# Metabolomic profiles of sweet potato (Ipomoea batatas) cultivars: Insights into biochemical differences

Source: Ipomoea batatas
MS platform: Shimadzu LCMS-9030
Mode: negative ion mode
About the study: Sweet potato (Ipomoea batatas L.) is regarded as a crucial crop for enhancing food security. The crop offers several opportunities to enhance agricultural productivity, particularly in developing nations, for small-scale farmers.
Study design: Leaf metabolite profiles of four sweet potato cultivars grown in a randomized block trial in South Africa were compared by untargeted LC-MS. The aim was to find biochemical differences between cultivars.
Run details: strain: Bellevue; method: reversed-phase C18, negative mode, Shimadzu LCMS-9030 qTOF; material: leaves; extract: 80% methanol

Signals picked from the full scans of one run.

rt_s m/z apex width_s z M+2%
132 728.199 9.7e2 10 - -
133 402.068 8.2e2 8 - -
134 727.195 2.0e3 13 - -
136 705.169 9.9e2 26 - -
136 421.075 1.0e3 12 - -
136 369.186 9.8e2 2 - -
137 493.100 8.9e2 6 - -
138 120.996 1.1e3 9 - -
138 467.055 1.1e3 12 - -
139 739.176 1.1e3 10 - -
140 285.044 1.6e3 12 - -
140 438.073 1.2e3 15 - -
141 427.042 1.4e3 13 - -
141 468.000 8.1e2 11 - -
141 459.053 1.1e3 12 - -
141 491.141 8.4e2 7 - -
142 399.040 1.2e3 9 - -
142 391.065 1.7e3 13 - -
142 527.135 8.9e2 1 - -
144 137.024 1.2e3 9 - -
146 527.141 8.5e2 8 - -
147 367.065 1.9e3 10 - -
147 174.956 8.9e2 8 - -
147 445.136 8.9e2 11 - -
147 365.065 1.1e3 11 - -
148 126.905 1.1e3 34 - -
148 342.089 1.4e3 11 - -
149 313.093 9.9e2 9 - -
149 332.059 8.5e2 10 - -
149 329.088 1.3e3 11 - -
151 465.105 2.7e3 19 - -
152 153.019 9.6e2 12 - -
152 175.061 3.1e3 10 - -
154 399.094 1.2e3 12 - -
159 481.136 8.1e2 12 - -
161 418.108 1.1e3 11 - -
162 863.185 1.3e3 13 - -
167 451.125 1.4e3 16 - -
168 344.107 2.1e3 9 - -
168 357.120 1.6e3 11 - -
169 411.091 2.2e3 10 - -
171 566.137 1.7e3 6 1 -
171 342.092 2.6e3 9 - -
171 353.146 1.1e3 5 - -
171 484.104 9.1e2 17 - -
171 641.152 8.7e2 10 - -
172 541.116 3.4e3 8 1 -
172 561.101 9.6e2 9 - -
172 799.195 8.9e2 22 - -
172 525.123 2.3e3 8 - -
172 571.129 2.1e3 8 - -
173 505.147 2.6e3 8 - -
173 409.076 2.2e3 8 1 -
173 486.134 1.2e3 8 - -
174 601.113 1.0e3 12 - -
174 353.211 1.9e3 1 - -
175 680.140 9.6e2 12 - -
175 411.047 2.3e3 11 - -
176 443.058 1.7e3 5 - -
176 697.196 1.2e3 4 - -
176 353.195 1.6e3 12 - -
176 413.044 1.1e3 10 - -
176 353.293 1.5e3 1 - -
177 376.074 1.7e3 11 - -
177 353.620 1.4e3 2 - -
177 717.166 1.5e3 10 1 -
177 389.065 1.2e3 26 - -
177 515.141 1.5e3 25 - -
177 353.650 1.0e3 5 - -
177 495.994 8.7e2 5 - -
178 353.480 1.9e3 2 - -
178 473.040 1.6e3 26 - -
178 437.043 1.3e3 11 - -
178 751.149 1.2e3 15 - -
178 465.070 9.4e2 8 - -
178 407.008 1.1e3 13 - -
178 586.042 8.8e2 9 - -
178 707.447 1.4e3 1 - -
178 453.013 1.3e3 27 - -
178 353.038 9.4e2 2 - -
178 353.013 1.7e3 3 - -
179 708.372 2.1e3 2 - -
179 708.052 8.8e2 2 - -
179 353.429 8.6e2 2 - -
179 709.366 9.7e2 1 - -
179 353.739 1.1e3 2 - -
179 708.091 1.0e3 2 - -
179 708.603 9.5e2 4 - -
180 353.787 1.0e3 3 - -
180 354.328 9.8e2 4 - -
180 708.415 8.4e2 2 - -
180 533.129 8.2e2 8 - -
180 709.337 1.2e3 1 - -
180 353.734 1.2e3 1 - -
180 729.322 2.0e3 3 - -
180 709.090 8.9e2 2 - -
181 707.549 1.6e3 2 2 -
181 709.028 1.1e3 3 - -
181 191.137 1.7e3 5 - -
181 353.945 1.7e3 3 - -
181 708.315 1.7e3 6 - -
181 452.006 1.6e3 26 - -
181 708.490 1.1e3 3 - -
181 391.048 9.1e2 3 - -
181 696.188 1.6e3 11 - -
181 708.125 1.5e3 2 - -
181 177.019 1.2e3 7 - -
181 708.554 1.1e3 1 - -
181 709.533 9.6e2 2 - -
181 707.650 9.1e2 1 3 -
181 708.590 9.0e2 2 - -
182 353.602 1.2e3 1 1 -
182 353.006 2.1e3 3 - -
182 353.368 1.1e3 8 - -
182 707.748 1.5e3 2 - -
183 353.388 8.7e2 5 - -
183 354.788 8.6e2 8 - -
183 353.622 1.3e3 6 - -
183 707.769 8.9e2 2 - -
183 708.064 1.2e3 1 - -
183 353.250 8.1e2 4 - -
183 707.951 1.8e3 2 - -
183 707.863 1.4e3 2 - -
184 353.678 1.5e3 7 - -
184 354.187 1.4e3 16 - -
184 353.598 1.3e3 1 - -
184 353.993 1.2e3 3 - -
184 708.100 1.2e3 1 - -
184 465.075 9.2e2 2 - -
184 707.348 3.1e3 3 - -
184 353.015 2.8e3 3 - -
184 391.044 1.0e3 9 - -
184 191.139 1.8e3 2 - -
184 369.029 1.6e3 21 - -
184 353.485 1.5e3 7 2 -
184 353.651 1.2e3 3 3 -
184 354.208 2.8e3 22 - -
185 708.090 1.5e3 1 - -
185 531.116 1.4e3 14 - -
185 732.173 1.6e3 16 - -
185 353.952 1.5e3 1 - -
186 707.996 1.6e3 1 - -
186 708.448 1.6e3 2 - -
186 353.389 8.7e2 2 - -
186 708.099 1.6e3 1 - -
186 352.999 2.3e3 2 - -
186 707.888 1.7e3 3 - -
186 708.049 1.6e3 3 - -
186 707.636 1.4e3 4 2 -
186 192.016 8.3e2 2 - -
186 879.220 1.1e3 6 - -
186 746.142 1.1e3 21 - -
187 707.824 2.6e3 2 - -
187 707.981 1.8e3 2 2 -
187 708.031 1.5e3 2 - -
187 707.683 9.2e2 3 - -
187 707.547 1.3e3 1 - -
187 707.448 1.2e3 1 - -
187 443.084 2.2e3 23 - -
187 708.993 2.1e3 10 - -
187 353.638 1.7e3 2 - -
187 354.055 1.5e3 2 - -
187 354.345 1.5e3 16 - -
187 709.087 1.4e3 2 - -
187 354.541 1.1e3 8 - -
187 353.004 2.6e3 1 - -
187 353.657 1.8e3 5 - -
187 191.150 8.9e2 1 - -
188 745.139 2.8e3 21 - -
188 707.610 1.4e3 3 - -
188 708.742 8.8e2 2 - -
188 707.915 2.4e3 1 - -
188 354.232 1.8e3 20 - -
188 353.696 1.1e3 2 - -
188 723.125 8.1e2 16 - -
188 708.014 1.9e3 2 - -
188 709.591 1.8e3 2 - -
188 707.762 1.6e3 2 - -
189 353.416 1.4e3 13 - -
189 710.139 8.5e2 1 - -
189 353.997 8.3e2 3 - -
189 708.586 2.1e3 1 - -
189 353.363 1.8e3 7 - -
189 707.623 8.5e2 3 - -
189 353.400 8.1e2 3 - -
189 353.597 1.9e3 4 - -
189 707.414 1.2e3 6 - -
189 708.606 1.1e3 3 - -
189 191.139 2.4e3 1 - -
189 708.468 1.8e3 2 - -
189 354.011 1.1e3 9 - -
189 857.393 9.9e2 2 - -
189 435.070 3.0e3 24 1 -
189 354.411 1.5e3 15 - -
190 761.101 3.3e3 17 - -
190 708.903 2.3e3 8 - -
190 709.368 2.1e3 5 - -
190 709.308 1.1e3 7 1 -
190 353.968 1.0e3 7 - -
190 711.067 8.4e2 1 - -
